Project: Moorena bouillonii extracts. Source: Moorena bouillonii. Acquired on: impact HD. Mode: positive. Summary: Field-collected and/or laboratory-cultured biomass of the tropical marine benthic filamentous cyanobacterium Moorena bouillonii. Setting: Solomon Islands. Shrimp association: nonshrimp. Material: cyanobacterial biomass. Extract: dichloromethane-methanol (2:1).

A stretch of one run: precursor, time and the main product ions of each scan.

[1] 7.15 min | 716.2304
Top, 60-100%:
355.062, 237.064
High, 25-60%:
429.083, 359.020, 356.062, 299.052, 284.997
Mid, 5-25%:
497.270, 431.081, 430.082, 371.094, 361.021, 360.019, 357.062, 341.009, 283.142, 281.038, 238.067, 225.027, 223.048, 207.083, 177.068

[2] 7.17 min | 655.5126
Top, 60-100%:
207.082, 177.068
High, 25-60%:
623.486, 283.139
Mid, 5-25%:
624.488, 547.431, 516.409, 515.404, 485.393, 483.377, 453.367, 284.142, 253.127, 208.084, 178.071, 163.051
Low, 0-5%:
591.460, 548.435, 517.418, 455.379, 329.184, 239.110

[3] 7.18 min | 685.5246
Top, 60-100%:
207.082, 177.069
High, 25-60%:
283.140
Mid, 5-25%:
683.536, 654.499, 653.494, 624.487, 623.485, 593.473, 547.432, 516.407, 515.404, 485.390, 483.377, 284.143, 253.127, 208.084, 178.071, 163.052
Low, 0-5%:
591.461, 548.435, 453.365

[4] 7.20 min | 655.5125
Top, 60-100%:
207.082, 177.069
High, 25-60%:
623.485, 283.139
Mid, 5-25%:
624.489, 547.431, 516.407, 515.405, 485.392, 483.377, 453.365, 284.142, 253.127, 208.084, 178.071, 163.051
Low, 0-5%:
591.458, 548.435, 517.417, 455.380, 329.185, 239.111

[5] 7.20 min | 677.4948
Top, 60-100%:
677.494
Low, 0-5%:
647.479, 646.472, 645.464, 423.244, 397.176, 381.178, 369.178, 337.151, 305.122

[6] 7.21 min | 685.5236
Top, 60-100%:
207.082
High, 25-60%:
515.405, 283.140, 177.069
Mid, 5-25%:
654.501, 653.496, 624.487, 623.484, 591.459, 547.432, 516.406, 485.394, 483.377, 453.368, 359.196, 329.183, 284.141, 253.128, 208.084, 178.072, 163.051
Low, 0-5%:
593.474

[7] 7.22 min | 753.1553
Top, 60-100%:
753.156
Mid, 5-25%:
750.524, 357.061
Low, 0-5%:
751.527, 749.525, 480.973, 418.036, 416.037, 373.090, 356.062, 355.061, 301.049, 300.052, 299.053, 285.000, 237.098, 225.029, 223.049, 221.072, 193.103, 149.022, 123.015

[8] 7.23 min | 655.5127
Top, 60-100%:
207.082, 177.069
High, 25-60%:
623.485, 283.139
Mid, 5-25%:
624.489, 547.432, 516.408, 515.405, 485.394, 483.378, 453.366, 284.142, 253.127, 208.084, 178.071, 163.051
Low, 0-5%:
591.459, 548.435, 239.111

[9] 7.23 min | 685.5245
Top, 60-100%:
207.082, 177.068
High, 25-60%:
283.139
Mid, 5-25%:
683.534, 654.497, 653.497, 624.485, 623.482, 547.430, 516.411, 515.404, 485.393, 483.378, 359.194, 284.141, 253.127, 208.085, 178.070
Low, 0-5%:
599.426, 591.461, 329.185, 163.051

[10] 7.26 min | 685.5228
Top, 60-100%:
207.082
High, 25-60%:
283.139, 177.069
Mid, 5-25%:
654.501, 653.497, 624.485, 623.487, 547.431, 516.408, 515.404, 485.395, 483.380, 453.367, 359.195, 284.143, 253.127, 208.083, 163.051
Low, 0-5%:
683.531, 599.426, 593.480, 561.447

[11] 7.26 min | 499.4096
Top, 60-100%:
499.409
Mid, 5-25%:
301.201, 237.092, 197.060, 129.047, 123.015
Low, 0-5%:
309.156, 267.113, 255.102, 251.113, 239.077, 235.076, 185.111, 181.065, 165.108, 151.089, 135.091, 121.078, 107.060, 105.044

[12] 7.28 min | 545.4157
Top, 60-100%:
191.086
Mid, 5-25%:
545.415, 192.088
Low, 0-5%:
267.110

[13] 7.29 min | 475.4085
Top, 60-100%:
475.408
Mid, 5-25%:
473.392, 473.314, 279.220, 195.083, 125.108, 97.072, 95.056, 83.055
Low, 0-5%:
277.205, 249.096, 209.134, 197.062, 147.091, 137.038, 123.089, 111.091, 81.040

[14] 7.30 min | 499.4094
Top, 60-100%:
499.409
Mid, 5-25%:
497.259, 301.201, 267.106, 223.078, 165.107, 139.049, 137.033, 123.017
Low, 0-5%:
497.381, 251.072, 239.111, 237.094, 195.081, 181.064, 179.090, 97.035

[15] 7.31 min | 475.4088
Top, 60-100%:
475.408
Mid, 5-25%:
473.387, 473.337, 473.257, 279.222, 135.092, 123.091, 123.016, 111.089, 109.073, 107.060, 97.072, 95.056, 83.054, 81.037, 69.035
Low, 0-5%:
472.362, 417.255, 243.199, 219.199, 121.074, 105.043

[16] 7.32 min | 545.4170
Top, 60-100%:
191.086
Mid, 5-25%:
545.416, 192.088
Low, 0-5%:
543.412, 267.106

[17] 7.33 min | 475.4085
Top, 60-100%:
475.407
Mid, 5-25%:
473.397, 473.301, 279.224, 251.076, 205.110, 123.091, 123.018, 119.060, 111.088, 109.070, 69.037

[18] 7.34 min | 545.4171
Top, 60-100%:
191.086
Mid, 5-25%:
545.415, 543.434, 543.387, 192.090
Low, 0-5%:
543.477, 494.000, 475.405, 223.117, 197.062, 193.090, 123.018, 109.075

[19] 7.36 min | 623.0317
Top, 60-100%:
623.032, 540.004
High, 25-60%:
558.016, 477.986
Mid, 5-25%:
541.008, 475.990, 457.978, 455.984, 415.966, 413.971, 393.965, 351.951, 331.946, 289.932
Low, 0-5%:
395.959, 353.947, 291.928, 290.915, 269.923, 125.966

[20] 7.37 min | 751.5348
Top, 60-100%:
751.537
Mid, 5-25%:
497.304, 495.290, 406.342, 207.082
Low, 0-5%:
749.728, 749.527, 749.417, 748.777, 748.718, 688.499, 612.445, 499.309, 498.308, 496.294, 418.344, 407.343, 313.260, 312.247, 311.249, 283.141, 177.070

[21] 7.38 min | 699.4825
Top, 60-100%:
699.483
High, 25-60%:
613.446
Mid, 5-25%:
614.444
Low, 0-5%:
697.740, 697.646, 697.530, 697.445, 696.742, 696.526, 696.474, 615.448, 528.409, 527.404, 355.064, 311.281, 207.081, 193.101, 105.041

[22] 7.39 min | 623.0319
Top, 60-100%:
623.032, 540.004
High, 25-60%:
558.016, 477.986
Mid, 5-25%:
541.007, 475.990, 457.979, 455.984, 415.966, 413.971, 393.965, 351.952, 331.945, 289.932
Low, 0-5%:
478.983, 395.962, 373.958, 353.947, 333.941, 269.924

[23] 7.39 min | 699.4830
Top, 60-100%:
699.482
High, 25-60%:
613.445
Mid, 5-25%:
614.447
Low, 0-5%:
697.746, 697.641, 697.555, 697.494, 696.743, 696.533, 615.451, 527.404, 355.061, 223.079, 223.049, 195.049

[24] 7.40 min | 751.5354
Top, 60-100%:
751.536
Mid, 5-25%:
497.305, 495.289
Low, 0-5%:
749.715, 749.526, 749.470, 748.745, 748.560, 585.455, 525.437, 498.308, 496.294, 406.342, 314.269, 313.263, 312.251, 311.243, 295.140, 283.139, 239.224, 207.081, 121.078

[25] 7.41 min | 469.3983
Top, 60-100%:
469.398
Mid, 5-25%:
235.118, 209.062
Low, 0-5%:
467.269, 295.144, 281.124, 267.107, 253.123, 251.075, 237.093, 165.143, 165.106, 123.018, 121.076, 83.053

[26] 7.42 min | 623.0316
Top, 60-100%:
623.032, 540.004
High, 25-60%:
558.016, 477.986
Mid, 5-25%:
541.007, 475.991, 457.980, 455.983, 415.967, 413.973, 393.965, 353.948, 351.951, 331.945, 289.931
Low, 0-5%:
478.985, 395.960, 352.938, 333.939, 291.928, 287.936, 125.967

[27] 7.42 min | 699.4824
Top, 60-100%:
699.483
High, 25-60%:
613.445
Mid, 5-25%:
614.448
Low, 0-5%:
697.532, 696.737, 696.522, 615.451, 528.411, 527.409, 193.101

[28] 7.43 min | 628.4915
Top, 60-100%:
374.260
High, 25-60%:
375.264
Mid, 5-25%:
628.493, 355.060, 116.044
Low, 0-5%:
376.265, 356.063, 237.065, 98.031

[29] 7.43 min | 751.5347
Top, 60-100%:
751.536
Mid, 5-25%:
497.306, 495.289
Low, 0-5%:
749.729, 749.505, 748.760, 748.710, 748.518, 747.746, 713.581, 498.311, 496.293, 406.342, 314.278, 313.262, 312.249, 311.249, 207.079, 193.067, 137.036, 127.014, 123.021

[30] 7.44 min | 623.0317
Top, 60-100%:
623.032, 540.005
High, 25-60%:
558.015, 477.986
Mid, 5-25%:
541.007, 475.991, 457.981, 455.983, 415.967, 413.971, 393.964, 351.951, 331.945
Low, 0-5%:
478.981, 395.960, 373.960, 353.947, 333.941, 329.948, 290.915, 289.931

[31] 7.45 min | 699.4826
Top, 60-100%:
699.482
High, 25-60%:
613.444
Mid, 5-25%:
614.450
Low, 0-5%:
697.749, 697.552, 696.729, 696.524, 615.446, 528.408, 527.407, 237.064

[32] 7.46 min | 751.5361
Top, 60-100%:
751.537
Mid, 5-25%:
497.306, 495.287
Low, 0-5%:
749.768, 749.577, 749.521, 749.368, 748.762, 748.705, 748.572, 747.727, 525.417, 409.212, 341.147, 321.219, 239.220, 223.077

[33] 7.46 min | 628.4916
Top, 60-100%:
374.259
Mid, 5-25%:
628.496, 375.262, 355.060, 284.997, 116.044, 98.031
Low, 0-5%:
625.514, 625.480, 357.064, 237.066

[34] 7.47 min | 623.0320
Top, 60-100%:
623.032, 540.005
High, 25-60%:
558.014, 477.985
Mid, 5-25%:
541.006, 475.991, 457.978, 455.983, 415.967, 413.973, 395.962, 393.964, 351.952, 331.946, 289.934
Low, 0-5%:
478.985, 353.948, 333.941, 269.925

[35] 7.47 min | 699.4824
Top, 60-100%:
699.482
High, 25-60%:
613.444
Mid, 5-25%:
614.447
Low, 0-5%:
697.747, 697.641, 697.571, 696.743, 696.521, 615.451, 528.405, 527.410

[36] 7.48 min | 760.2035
Top, 60-100%:
355.062
High, 25-60%:
371.095, 356.062, 299.051, 223.047
Mid, 5-25%:
445.114, 430.081, 429.084, 373.088, 372.096, 360.022, 359.022, 357.061, 341.010, 301.050, 300.052, 297.072, 284.998, 281.039, 225.029, 224.049
Low, 0-5%:
431.083

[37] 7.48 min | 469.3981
Top, 60-100%:
469.398
Low, 0-5%:
467.299, 467.252, 381.209, 323.250, 277.122, 237.095, 236.223, 193.065, 181.066, 163.052, 137.110, 123.015, 121.078

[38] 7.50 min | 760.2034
Top, 60-100%:
355.061, 299.051, 223.048
High, 25-60%:
371.094, 356.062
Mid, 5-25%:
430.086, 429.083, 373.081, 372.094, 360.019, 359.021, 358.062, 357.060, 301.048, 300.053, 297.072, 284.997, 281.039, 266.984, 225.028, 224.048, 73.014

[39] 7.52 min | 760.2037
Top, 60-100%:
355.062, 299.051
High, 25-60%:
371.094, 356.063, 284.998, 223.048
Mid, 5-25%:
430.084, 429.083, 373.087, 372.095, 360.022, 359.021, 357.060, 341.010, 301.050, 300.052, 297.071, 281.039, 266.988, 226.028, 225.028, 224.048

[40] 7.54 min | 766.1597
Top, 60-100%:
766.160
Mid, 5-25%:
374.092, 373.092, 358.062, 357.061, 356.064, 355.062, 301.049, 300.049, 299.051, 225.044, 224.049, 223.049
Low, 0-5%:
432.081, 431.083, 372.093, 361.018, 359.058, 286.996, 285.997, 284.998, 227.031

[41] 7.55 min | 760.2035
Top, 60-100%:
355.062, 299.051
High, 25-60%:
371.094, 356.064, 284.999, 225.028, 223.048
Mid, 5-25%:
445.116, 430.085, 429.084, 373.088, 372.094, 360.021, 359.021, 357.060, 301.050, 300.053, 297.071, 285.999, 281.039, 266.987, 224.048

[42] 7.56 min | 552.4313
Top, 60-100%:
550.624, 159.095, 157.080
High, 25-60%:
460.366, 211.133, 209.114, 197.114, 195.098, 185.113, 183.097, 177.144, 175.128, 173.112, 171.096, 161.111, 147.093, 145.078, 143.061, 133.076, 121.075, 119.059, 95.056

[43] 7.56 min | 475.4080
Top, 60-100%:
475.407
Mid, 5-25%:
473.327
Low, 0-5%:
473.382, 472.325, 223.076, 123.015, 121.080, 105.043, 97.074

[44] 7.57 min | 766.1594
Top, 60-100%:
766.160
High, 25-60%:
357.061
Mid, 5-25%:
431.086, 373.093, 358.060, 356.062, 355.061, 301.050, 300.051, 299.051, 286.998, 281.042, 225.042, 224.049, 223.049
Low, 0-5%:
430.080, 372.096, 371.097, 361.016, 359.054, 285.001, 283.038

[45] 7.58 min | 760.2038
Top, 60-100%:
355.062, 299.051, 223.048
High, 25-60%:
371.093, 356.063, 284.999, 225.028
Mid, 5-25%:
430.083, 429.083, 373.092, 372.095, 360.024, 359.021, 357.060, 301.048, 300.052, 297.071, 285.999, 281.040, 266.986, 224.048, 73.013

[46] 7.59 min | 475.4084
Top, 60-100%:
475.407
Mid, 5-25%:
473.392, 473.341, 181.062
Low, 0-5%:
291.109

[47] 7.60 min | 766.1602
Top, 60-100%:
766.159
High, 25-60%:
357.062
Mid, 5-25%:
763.722, 763.546, 762.759, 374.089, 373.092, 372.096, 358.059, 356.063, 355.059, 302.052, 301.050, 300.051, 299.050, 286.993, 284.999, 284.040, 225.042, 224.050, 223.048, 123.017

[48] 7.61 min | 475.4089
Top, 60-100%:
475.408
Mid, 5-25%:
473.345, 473.312, 277.202
Low, 0-5%:
307.107, 123.015

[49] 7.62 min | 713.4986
Top, 60-100%:
713.498
Mid, 5-25%:
710.755, 628.464, 627.461
Low, 0-5%:
711.764, 711.580, 711.510, 711.434, 710.553, 630.458, 629.467, 627.605, 542.423, 541.418, 394.339, 381.187, 209.060

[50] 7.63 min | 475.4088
Top, 60-100%:
475.408
Mid, 5-25%:
473.422, 473.339, 211.078, 123.017, 121.075
Low, 0-5%:
417.294, 307.155, 137.035

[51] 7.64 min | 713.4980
Top, 60-100%:
713.497
Mid, 5-25%:
628.461, 627.460
Low, 0-5%:
711.757, 711.599, 711.526, 711.154, 710.754, 629.461, 627.614, 541.432, 487.300, 475.405, 295.140, 237.067, 211.076, 195.043, 123.014

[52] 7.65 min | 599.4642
Top, 60-100%:
321.157
Mid, 5-25%:
599.464, 597.480, 322.160
Low, 0-5%:
596.479, 163.053, 123.016

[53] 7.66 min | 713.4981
Top, 60-100%:
713.498
High, 25-60%:
627.461
Mid, 5-25%:
628.466
Low, 0-5%:
711.756, 711.611, 711.527, 710.751, 710.653, 629.466, 627.605, 542.427, 541.418, 487.295, 473.285, 394.339, 356.060, 278.179, 251.108, 237.095, 209.061, 191.087, 137.034

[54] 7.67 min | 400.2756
Top, 60-100%:
400.277
Low, 0-5%:
398.269, 193.063, 181.060, 97.033, 95.057

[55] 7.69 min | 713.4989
Top, 60-100%:
713.499
Mid, 5-25%:
628.464, 627.460, 487.301
Low, 0-5%:
711.765, 711.604, 711.531, 711.401, 710.749, 710.557, 710.456, 629.470, 627.611, 542.431, 541.419, 195.045, 137.029, 135.092, 105.041

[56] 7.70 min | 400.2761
Top, 60-100%:
400.276
Low, 0-5%:
397.422, 209.067

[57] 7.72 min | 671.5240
Top, 60-100%:
671.523
High, 25-60%:
193.102
Mid, 5-25%:
669.554, 237.095
Low, 0-5%:
669.697, 669.319, 668.709, 668.560, 668.466, 613.562, 420.278, 417.292, 394.337, 329.146, 251.110, 238.100, 207.089, 194.104, 177.069, 137.034, 123.015, 109.039

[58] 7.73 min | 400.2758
Top, 60-100%:
400.277
Low, 0-5%:
337.147, 211.078, 197.063

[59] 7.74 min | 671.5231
Top, 60-100%:
671.523
High, 25-60%:
193.102
Mid, 5-25%:
669.565, 669.328, 668.541, 237.095, 111.090
Low, 0-5%:
669.708, 669.434, 668.704, 668.479, 547.469, 435.419, 417.287, 251.112, 238.098, 237.207, 235.075, 194.103, 123.015, 121.075, 97.071

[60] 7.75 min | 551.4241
Top, 60-100%:
205.142, 173.112, 157.080, 121.075, 119.059
High, 25-60%:
549.480, 459.355, 209.117, 203.127, 199.130, 187.129, 185.112, 171.097, 159.097, 147.094, 145.078, 143.062, 133.078, 133.041, 123.092, 109.074, 105.043

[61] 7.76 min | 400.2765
Top, 60-100%:
400.278
Low, 0-5%:
283.244, 197.062, 123.016, 109.071, 105.042

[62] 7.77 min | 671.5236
Top, 60-100%:
671.523
High, 25-60%:
193.102
Mid, 5-25%:
669.565, 669.407, 237.095
Low, 0-5%:
669.708, 668.719, 668.672, 668.552, 668.521, 613.557, 613.494, 547.468, 435.417, 418.275, 417.293, 238.098, 197.059, 194.104, 191.088, 123.016, 111.089

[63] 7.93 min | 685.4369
Top, 60-100%:
685.437
Low, 0-5%:
685.554
